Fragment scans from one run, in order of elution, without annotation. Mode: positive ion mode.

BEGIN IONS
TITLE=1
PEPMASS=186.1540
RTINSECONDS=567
109.098 100
105.065 92
107.086 70
91.049 44
112.069 42
100.074 33
106.069 21
133.107 19
93.059 18
123.108 18
95.081 16
103.052 16
126.043 15
117.044 12
113.050 11
134.105 9
116.064 7
140.136 7
124.109 6
152.124 6
115.052 6
125.966 6
96.085 6
121.097 6
67.891 5
108.087 5
125.092 5
110.061 5
END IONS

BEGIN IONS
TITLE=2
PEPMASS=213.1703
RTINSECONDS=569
100.072 100
140.144 58
114.090 45
96.077 24
113.031 21
95.073 13
112.066 12
91.050 12
98.057 11
108.081 9
86.094 8
109.074 7
141.150 7
111.072 7
168.145 6
107.083 6
121.104 5
97.023 5
116.044 5
116.099 4
133.102 4
84.061 4
124.074 4
106.066 4
156.086 4
167.061 4
99.058 4
115.052 4
END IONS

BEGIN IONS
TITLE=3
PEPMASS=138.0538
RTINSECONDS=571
92.050 100
120.041 78
91.050 38
93.047 23
119.966 11
120.868 7
91.990 7
93.970 5
END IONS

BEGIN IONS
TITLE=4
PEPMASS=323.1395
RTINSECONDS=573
321.185 100
307.098 81
120.043 54
107.049 47
289.193 39
303.108 39
290.138 33
288.203 32
261.088 29
304.165 28
305.158 28
115.055 23
306.192 23
273.181 22
275.104 21
96.035 21
110.053 20
91.048 20
291.186 19
286.139 17
271.153 17
285.100 16
131.119 15
308.113 13
269.095 13
308.200 13
103.062 13
118.057 12
END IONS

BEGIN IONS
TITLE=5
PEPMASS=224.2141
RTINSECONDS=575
95.080 100
105.064 69
109.099 62
97.061 43
107.086 42
91.049 38
106.067 35
123.075 26
93.066 20
108.070 17
120.044 17
133.103 17
111.073 15
115.055 15
98.086 15
114.102 14
208.088 13
137.083 13
121.093 13
149.149 13
151.105 11
92.050 10
131.086 10
140.117 10
144.074 10
136.078 9
99.942 9
163.189 9
END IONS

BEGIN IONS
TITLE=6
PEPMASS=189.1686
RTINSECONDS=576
91.053 100
102.045 70
130.066 56
92.045 49
100.063 38
172.068 35
102.114 35
128.109 35
105.025 34
108.045 31
104.043 30
103.046 28
146.056 27
119.047 27
106.055 24
121.052 23
117.089 22
115.058 18
113.134 11
103.933 6
END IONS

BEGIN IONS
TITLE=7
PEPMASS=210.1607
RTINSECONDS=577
109.050 100
122.058 49
104.048 32
91.039 28
117.055 19
136.074 14
110.056 14
108.043 11
192.140 10
118.062 10
134.058 9
123.063 9
106.061 7
150.090 6
105.058 5
126.056 4
116.044 4
115.053 4
120.049 4
103.047 3
95.076 3
96.076 3
107.075 3
130.060 3
124.070 3
92.046 3
132.071 2
131.074 2
END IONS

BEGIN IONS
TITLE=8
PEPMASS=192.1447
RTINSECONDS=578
109.052 100
104.042 61
91.040 34
108.040 32
95.074 25
122.059 22
115.043 18
136.077 18
106.072 14
123.061 11
118.057 10
103.054 9
117.053 9
140.053 9
98.055 8
124.064 8
148.026 7
110.052 6
102.038 6
111.076 6
107.048 6
117.132 5
133.048 5
120.087 5
135.067 5
93.053 4
108.955 4
89.029 4
END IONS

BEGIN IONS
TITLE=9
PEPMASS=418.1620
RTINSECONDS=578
418.162 100
301.105 61
416.340 28
328.128 20
271.094 18
357.130 17
109.049 16
356.116 16
122.060 11
130.063 10
302.108 9
105.066 7
136.073 7
415.333 6
370.150 6
358.130 6
118.074 6
402.271 5
367.233 5
91.048 4
286.105 4
400.152 4
297.098 4
283.095 4
110.054 4
126.051 3
399.123 3
312.107 3
END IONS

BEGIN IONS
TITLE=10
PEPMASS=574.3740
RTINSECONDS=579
574.374 100
299.109 28
98.092 10
412.323 5
300.120 5
380.299 3
414.327 2
330.128 2
327.122 2
295.179 2
394.302 2
292.227 2
413.330 2
328.131 2
395.302 1
530.196 1
99.096 1
572.268 1
558.362 1
331.044 1
329.092 1
331.161 1
109.100 1
133.095 1
444.153 1
309.101 1
316.078 1
571.243 1
END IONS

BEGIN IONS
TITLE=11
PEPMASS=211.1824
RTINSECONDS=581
109.050 100
122.057 47
104.045 47
91.041 42
117.057 33
95.078 32
107.084 25
105.063 17
96.080 16
100.071 15
98.057 15
136.076 15
97.058 13
103.050 13
110.061 13
111.075 12
123.070 12
119.081 9
108.043 9
93.066 9
115.056 9
114.086 8
134.052 7
135.119 6
126.051 6
106.068 6
92.034 5
112.059 5
END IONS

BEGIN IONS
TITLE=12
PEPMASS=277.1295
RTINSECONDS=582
105.067 100
104.042 71
91.047 34
95.074 33
119.076 33
107.088 29
275.112 27
259.121 25
103.057 24
106.058 23
120.023 21
134.102 21
122.083 20
144.036 20
263.080 18
185.029 17
261.095 17
108.932 17
260.110 17
100.069 16
121.024 16
95.027 16
129.066 15
108.069 14
99.018 14
114.093 14
270.027 12
111.017 12
END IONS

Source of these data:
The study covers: Salinispora, Pseudomonas stutzeri, Pseudomonas plecoglossicida, Bacillus velezensis
Mass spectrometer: micrOTOF-Q II
Preparation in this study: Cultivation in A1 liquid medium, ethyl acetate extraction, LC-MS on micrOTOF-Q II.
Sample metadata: extract: ethyl acetate; medium: A1 liquid medium; material: culture extract
Study: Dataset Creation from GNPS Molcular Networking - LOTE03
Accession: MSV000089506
